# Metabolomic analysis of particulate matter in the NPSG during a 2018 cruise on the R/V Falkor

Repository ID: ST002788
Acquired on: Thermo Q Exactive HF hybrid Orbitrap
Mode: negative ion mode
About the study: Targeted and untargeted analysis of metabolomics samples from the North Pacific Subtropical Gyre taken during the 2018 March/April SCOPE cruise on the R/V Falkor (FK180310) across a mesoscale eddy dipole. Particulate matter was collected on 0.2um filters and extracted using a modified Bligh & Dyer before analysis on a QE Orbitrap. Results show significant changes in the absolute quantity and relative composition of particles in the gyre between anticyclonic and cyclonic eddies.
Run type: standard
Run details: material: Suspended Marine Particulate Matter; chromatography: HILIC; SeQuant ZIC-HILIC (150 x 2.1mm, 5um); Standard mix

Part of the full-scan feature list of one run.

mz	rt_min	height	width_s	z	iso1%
203.093	0.10	1.2e6	3	-	-
164.082	0.10	1.2e6	5	-	-
188.057	0.10	1.1e6	5	-	-
135.055	0.10	1.1e6	4	-	-
169.051	0.10	1.1e6	5	-	-
152.046	0.10	1.1e6	3	-	-
174.067	0.10	1.1e6	4	-	-
98.035	0.10	1.1e6	4	-	-
111.055	0.10	1.1e6	3	-	-
215.093	0.10	1.0e6	3	-	-
213.089	0.10	1.0e6	5	-	-
89.013	0.10	1.0e6	3	-	-
135.030	0.10	9.9e5	4	-	-
65.013	0.11	7.0e6	4	-	-
74.024	0.11	5.5e6	4	-	-
65.997	0.11	5.2e6	3	-	-
156.012	0.11	4.3e6	5	1	9
202.952	0.13	1.2e6	5	-	-
60.008	0.14	2.7e6	15	1	6
80.011	0.14	2.6e6	5	-	-
145.983	0.14	1.7e6	4	-	-
248.973	0.30	3.5e7	168	-	-
94.979	0.36	1.6e6	16	-	-
194.905	0.36	1.1e6	26	-	-
60.983	0.38	1.1e6	19	-	-
106.040	0.67	1.2e7	15	-	-
83.024	0.67	3.3e6	5	-	-
145.051	0.67	1.3e6	4	-	-
65.013	0.67	1.0e6	4	-	-
92.024	0.67	1.0e6	4	-	-
82.040	0.67	9.9e5	4	-	-
91.029	0.89	1.1e6	14	-	-
61.001	0.92	1.1e6	23	-	-
60.983	1.03	1.0e6	21	-	-
61.987	1.04	2.0e6	18	-	-
107.035	1.09	3.2e6	7	1	4
83.024	1.09	2.9e6	20	-	-
132.056	1.26	2.2e6	4	1	6
145.051	1.26	1.5e6	4	-	-
105.045	1.26	1.1e6	14	-	-
60.983	1.35	1.1e6	14	-	-
106.040	1.41	1.3e7	4	1	5
83.024	1.41	4.8e6	4	-	-
109.040	1.41	2.9e6	4	-	-
91.029	1.41	1.8e6	4	-	-
145.051	1.41	1.5e6	4	-	-
82.029	1.41	1.4e6	3	-	-
65.013	1.41	1.3e6	5	-	-
82.040	1.41	1.2e6	4	-	-
68.013	1.41	1.1e6	5	-	-
92.024	1.41	1.0e6	4	-	-
264.064	1.53	1.0e6	7	2	30
106.040	1.66	1.3e7	10	-	-
83.024	1.66	4.6e6	9	-	-
109.040	1.66	2.9e6	5	1	6
91.029	1.66	2.0e6	10	-	-
145.051	1.66	1.5e6	10	-	-
65.013	1.66	1.3e6	6	-	-
92.024	1.66	1.2e6	7	-	-
68.013	1.66	1.1e6	7	-	-
82.040	1.66	1.0e6	8	-	-
287.119	1.69	2.6e6	7	1	19
60.983	1.72	1.0e6	23	-	-
387.109	1.73	1.3e6	6	1	25
135.008	1.75	5.7e6	7	-	-
157.123	1.75	1.2e6	14	1	10
181.050	1.76	3.7e6	8	1	9
107.035	1.76	3.5e6	6	-	-
132.056	1.76	2.2e6	5	1	7
120.056	1.76	1.2e6	6	-	-
105.045	1.76	1.2e6	5	-	-
116.927	1.81	1.8e6	68	-	-
107.049	1.86	1.8e6	12	1	9
74.993	1.90	1.3e6	115	-	-
60.983	1.96	1.1e6	19	-	-
144.045	1.98	2.7e6	9	1	6
106.040	1.99	1.1e7	4	1	6
107.035	1.99	3.1e6	5	1	6
132.056	1.99	2.2e6	4	1	8
109.040	1.99	1.7e6	6	-	-
91.029	1.99	1.5e6	5	-	-
83.024	2.01	2.7e6	6	-	-
135.008	2.02	2.2e6	7	-	-
101.023	2.10	1.9e6	7	1	5
175.097	2.11	9.0e6	5	1	9
270.027	2.11	3.5e6	5	1	10
115.075	2.14	2.3e6	5	-	-
277.130	2.14	1.7e6	7	1	13
137.023	2.14	1.4e6	3	1	8
91.021	2.16	1.7e6	6	-	-
145.086	2.16	1.2e6	5	-	-
171.011	2.18	6.3e6	6	1	7
161.081	2.19	1.0e7	12	1	9
65.013	2.27	9.9e5	4	-	-
204.124	2.30	5.4e6	24	-	-
94.979	2.30	2.4e6	120	-	-
60.983	2.30	1.1e6	16	-	-
74.993	2.31	2.3e6	32	-	-
134.046	2.33	5.4e6	26	1	7
145.050	2.33	3.1e6	15	1	6
